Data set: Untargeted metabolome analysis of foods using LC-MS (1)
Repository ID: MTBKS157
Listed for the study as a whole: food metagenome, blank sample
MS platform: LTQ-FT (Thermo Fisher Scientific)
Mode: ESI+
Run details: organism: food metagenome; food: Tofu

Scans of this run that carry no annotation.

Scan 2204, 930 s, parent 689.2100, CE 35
- 527.243 | 100

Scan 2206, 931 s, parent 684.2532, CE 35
- 325.906 | 20,
- 417.222 | 22,
- 487.746 | 100,
- 504.702 | 99,
- 505.922 | 71,
- 637.617 | 42,
- 667.034 | 82,
- 669.458 | 32

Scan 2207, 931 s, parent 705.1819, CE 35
- 543.166 | 100,
- 544.154 | 34

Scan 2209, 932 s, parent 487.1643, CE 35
- 162.994 | 44,
- 168.971 | 11,
- 234.078 | 4,
- 240.766 | 5,
- 271.157 | 11,
- 289.146 | 3,
- 291.137 | 7,
- 292.948 | 7,
- 306.219 | 3,
- 307.203 | 8,
- 324.293 | 3,
- 324.915 | 100,
- 354.009 | 5,
- 366.201 | 7,
- 372.039 | 5,
- 383.426 | 3,
- 399.109 | 4,
- 409.222 | 3,
- 441.203 | 3,
- 443.434 | 8,
- 468.804 | 2

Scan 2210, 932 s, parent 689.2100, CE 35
- 509.296 | 3,
- 527.306 | 100

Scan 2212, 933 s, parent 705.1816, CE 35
- 543.211 | 100,
- 544.302 | 18

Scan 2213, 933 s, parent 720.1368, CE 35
- 244.807 | 15,
- 438.910 | 53,
- 468.113 | 33,
- 478.222 | 25,
- 479.130 | 100,
- 526.802 | 98

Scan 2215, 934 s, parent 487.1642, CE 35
- 162.915 | 13,
- 271.169 | 4,
- 307.010 | 5,
- 324.256 | 10,
- 324.998 | 100,
- 340.088 | 4,
- 371.150 | 5,
- 406.236 | 3,
- 441.047 | 3,
- 463.517 | 3,
- 469.188 | 5,
- 470.474 | 2

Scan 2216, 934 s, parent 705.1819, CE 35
- 543.133 | 100,
- 544.243 | 26

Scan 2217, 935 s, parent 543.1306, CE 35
- 381.137 | 100,
- 446.544 | 6,
- 461.686 | 4,
- 506.694 | 3,
- 524.859 | 6,
- 525.507 | 4

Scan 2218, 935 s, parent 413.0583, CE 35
- 188.931 | 5,
- 219.199 | 8,
- 226.057 | 79,
- 267.197 | 6,
- 283.075 | 34,
- 293.336 | 10,
- 301.029 | 50,
- 305.915 | 7,
- 306.669 | 16,
- 309.191 | 23,
- 336.863 | 15,
- 341.007 | 25,
- 365.208 | 27,
- 367.080 | 56,
- 377.026 | 11,
- 395.045 | 100

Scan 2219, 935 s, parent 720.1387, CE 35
- 233.800 | 30,
- 243.241 | 43,
- 245.311 | 27,
- 407.264 | 20,
- 408.179 | 29,
- 467.292 | 34,
- 497.397 | 30,
- 527.576 | 41,
- 532.865 | 41,
- 538.746 | 11,
- 540.434 | 27,
- 557.243 | 16,
- 558.348 | 72,
- 561.629 | 17,
- 567.144 | 21,
- 601.156 | 100,
- 644.601 | 12,
- 683.464 | 31,
- 701.943 | 62

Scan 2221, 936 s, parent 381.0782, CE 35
- 169.961 | 19,
- 188.095 | 49,
- 200.990 | 97,
- 218.947 | 100,
- 249.240 | 5,
- 274.958 | 25,
- 292.908 | 9,
- 295.324 | 15,
- 300.194 | 22,
- 301.037 | 6,
- 312.384 | 16,
- 326.384 | 13,
- 336.843 | 20,
- 340.162 | 6,
- 345.124 | 24,
- 360.916 | 44,
- 363.349 | 19,
- 371.384 | 19

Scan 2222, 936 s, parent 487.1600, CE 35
- 145.158 | 6,
- 291.240 | 3,
- 307.369 | 2,
- 324.354 | 9,
- 324.975 | 100,
- 325.719 | 3,
- 336.949 | 3,
- 389.296 | 4,
- 389.981 | 3,
- 469.303 | 3

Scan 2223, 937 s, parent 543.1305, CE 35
- 362.037 | 2,
- 381.114 | 100,
- 396.337 | 2,
- 412.831 | 2,
- 462.042 | 2,
- 499.062 | 5,
- 512.676 | 2,
- 525.281 | 4

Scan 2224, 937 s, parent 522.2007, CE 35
- 162.973 | 11,
- 233.784 | 11,
- 304.820 | 29,
- 350.032 | 27,
- 360.104 | 15,
- 365.189 | 27,
- 367.253 | 35,
- 417.309 | 36,
- 433.384 | 16,
- 462.927 | 27,
- 475.931 | 55,
- 477.817 | 6,
- 487.013 | 100

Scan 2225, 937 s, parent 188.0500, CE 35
- 169.938 | 100

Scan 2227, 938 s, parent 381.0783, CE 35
- 200.925 | 99,
- 219.056 | 100,
- 290.890 | 20,
- 325.332 | 32,
- 336.948 | 63,
- 339.716 | 22,
- 341.142 | 28,
- 345.224 | 7,
- 351.358 | 31,
- 360.824 | 25,
- 363.174 | 62

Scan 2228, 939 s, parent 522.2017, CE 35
- 162.962 | 7,
- 307.330 | 2,
- 324.896 | 24,
- 341.373 | 4,
- 342.696 | 100,
- 405.299 | 4,
- 409.984 | 4,
- 424.324 | 7,
- 486.717 | 16,
- 504.680 | 40,
- 513.453 | 4

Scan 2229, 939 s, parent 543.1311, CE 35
- 243.975 | 4,
- 371.294 | 5,
- 381.030 | 100,
- 441.432 | 5,
- 453.013 | 3,
- 487.170 | 4,
- 528.416 | 14

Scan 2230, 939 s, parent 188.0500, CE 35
- 170.020 | 100

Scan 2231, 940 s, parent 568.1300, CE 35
- 197.173 | 11,
- 270.292 | 35,
- 338.035 | 85,
- 431.725 | 48,
- 449.827 | 46,
- 468.729 | 100,
- 475.917 | 29,
- 477.994 | 44,
- 523.891 | 62,
- 526.237 | 42,
- 550.145 | 14

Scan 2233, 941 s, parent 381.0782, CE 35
- 188.231 | 2,
- 201.010 | 86,
- 210.150 | 6,
- 219.084 | 100,
- 249.780 | 5,
- 251.265 | 3,
- 262.912 | 6,
- 274.932 | 24,
- 278.952 | 4,
- 293.955 | 7,
- 299.706 | 13,
- 320.266 | 2,
- 321.910 | 7,
- 323.275 | 2,
- 334.044 | 4,
- 336.176 | 12,
- 337.125 | 12,
- 344.984 | 13,
- 363.167 | 18

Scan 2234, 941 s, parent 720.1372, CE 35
- 358.062 | 11,
- 407.163 | 80,
- 408.266 | 41,
- 467.218 | 18,
- 468.410 | 16,
- 479.937 | 34,
- 497.292 | 66,
- 499.298 | 25,
- 533.000 | 18,
- 546.222 | 18,
- 557.171 | 100,
- 558.516 | 36,
- 660.600 | 33

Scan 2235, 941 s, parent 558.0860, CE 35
- 281.200 | 3,
- 283.138 | 4,
- 305.018 | 5,
- 334.945 | 18,
- 335.897 | 11,
- 359.056 | 20,
- 360.011 | 8,
- 365.051 | 3,
- 377.206 | 12,
- 378.053 | 21,
- 395.189 | 34,
- 396.160 | 55,
- 427.287 | 5,
- 429.142 | 5,
- 439.013 | 100,
- 468.178 | 9,
- 495.508 | 3,
- 498.910 | 49,
- 521.653 | 15,
- 522.383 | 4,
- 539.175 | 32,
- 540.073 | 7,
- 540.996 | 4

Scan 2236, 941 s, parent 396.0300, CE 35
- 232.830 | 23,
- 265.141 | 11,
- 276.074 | 99,
- 289.954 | 11,
- 297.178 | 18,
- 301.001 | 12,
- 305.865 | 72,
- 315.011 | 12,
- 333.323 | 12,
- 336.177 | 27,
- 355.250 | 100,
- 368.023 | 16,
- 373.401 | 13,
- 377.821 | 42,
- 386.196 | 18

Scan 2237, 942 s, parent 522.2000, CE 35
- 289.109 | 5,
- 324.990 | 24,
- 342.793 | 100,
- 389.041 | 7,
- 396.170 | 4,
- 409.969 | 3,
- 471.309 | 7,
- 486.787 | 17,
- 504.476 | 54,
- 505.392 | 12

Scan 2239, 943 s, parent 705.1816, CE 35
- 543.220 | 100

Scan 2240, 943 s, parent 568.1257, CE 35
- 361.889 | 7,
- 388.340 | 8,
- 405.884 | 6,
- 438.253 | 16,
- 443.301 | 9,
- 452.108 | 10,
- 461.229 | 8,
- 481.479 | 12,
- 524.299 | 100,
- 550.438 | 5

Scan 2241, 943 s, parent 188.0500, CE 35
- 170.009 | 100
